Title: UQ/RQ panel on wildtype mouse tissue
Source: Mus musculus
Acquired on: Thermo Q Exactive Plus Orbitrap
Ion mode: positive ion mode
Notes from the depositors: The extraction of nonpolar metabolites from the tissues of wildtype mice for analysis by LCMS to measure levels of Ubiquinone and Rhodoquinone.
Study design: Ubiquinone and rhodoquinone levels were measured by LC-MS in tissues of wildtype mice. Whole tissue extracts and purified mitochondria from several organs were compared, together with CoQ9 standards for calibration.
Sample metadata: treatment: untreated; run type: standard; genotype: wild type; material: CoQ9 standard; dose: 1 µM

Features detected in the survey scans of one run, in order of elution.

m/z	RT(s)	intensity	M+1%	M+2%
659.529	545	2.1e4	-	-
626.590	545	1.7e4	-	-
849.632	545	1.7e4	-	-
796.650	545	1.7e4	-	-
674.500	545	1.6e4	-	-
644.503	546	2.5e4	-	-
693.470	546	2.0e4	46	-
614.491	546	1.6e4	-	-
747.540	546	1.5e4	-	-
781.586	546	1.6e4	-	-
633.457	546	1.6e4	-	-
737.537	546	1.9e4	-	-
648.470	546	1.7e4	-	-
837.598	546	2.9e4	-	-
672.535	546	2.2e4	-	-
795.568	546	1.8e4	-	-
675.499	546	1.8e4	-	-
810.550	546	1.7e4	-	-
645.456	546	1.7e4	-	-
828.623	546	1.7e4	-	-
800.591	546	1.6e4	-	-
730.563	546	1.5e4	-	-
888.751	546	2.1e4	-	-
757.599	546	2.0e4	-	-
836.584	546	1.5e4	-	-
633.448	547	1.7e4	-	-
829.622	547	2.4e4	-	-
930.676	547	2.2e4	-	-
843.698	547	2.1e4	-	-
954.739	547	1.9e4	-	-
902.707	547	1.9e4	-	-
946.711	547	1.7e4	-	-
767.536	547	1.6e4	-	-
795.591	548	2.3e4	-	-
965.709	548	2.2e4	-	-
810.570	548	1.7e4	-	-
880.661	548	2.7e4	-	-
757.592	548	2.0e4	-	-
703.417	548	1.5e4	-	-
827.590	548	2.1e4	-	-
864.642	548	2.1e4	-	-
774.567	548	1.8e4	-	-
826.592	548	1.6e4	-	-
942.711	548	2.3e4	-	-
970.737	548	1.6e4	-	-
793.584	548	2.3e4	-	-
950.686	548	2.3e4	-	-
757.582	548	2.2e4	-	-
693.473	548	1.8e4	-	-
803.601	548	1.7e4	-	-
847.619	548	1.6e4	-	-
812.604	548	1.6e4	-	-
960.728	548	1.5e4	-	-
899.747	548	3.6e4	-	-
947.689	548	3.2e4	-	-
859.688	548	2.6e4	-	-
845.610	548	2.5e4	-	-
901.674	548	2.4e4	-	-
902.720	548	2.1e4	-	-
838.605	548	1.9e4	-	-
946.725	548	1.9e4	-	-
817.588	548	1.9e4	-	-
755.571	548	1.9e4	-	-
660.494	548	1.7e4	-	-
761.574	548	1.5e4	-	-
799.567	549	2.9e4	-	-
786.595	549	2.1e4	-	-
963.729	549	2.0e4	-	-
687.435	549	1.8e4	-	-
703.417	549	1.6e4	-	-
864.652	549	2.0e4	-	-
689.522	549	1.5e4	-	-
672.534	549	2.2e4	-	-
729.407	549	1.9e4	-	-
810.556	549	1.9e4	-	-
648.471	549	1.5e4	-	-
930.669	549	2.2e4	-	-
877.741	550	2.1e4	-	-
899.726	550	3.5e4	-	-
947.707	550	3.1e4	59	-
855.638	550	3.0e4	-	-
952.705	550	2.7e4	-	-
888.750	550	2.7e4	-	-
825.584	550	2.3e4	-	-
814.622	550	2.2e4	-	-
864.635	550	2.1e4	-	-
853.615	550	2.0e4	-	-
703.402	550	2.0e4	-	-
723.506	550	1.9e4	-	-
900.781	550	1.9e4	-	-
874.798	550	1.8e4	-	-
812.614	550	1.8e4	-	-
729.423	550	1.7e4	-	-
956.728	550	1.6e4	-	-
674.503	550	1.5e4	-	-
649.446	550	3.4e4	-	-
648.480	550	1.9e4	-	-
633.450	550	1.6e4	-	-
890.797	550	1.6e4	-	-
770.617	551	1.9e4	-	-
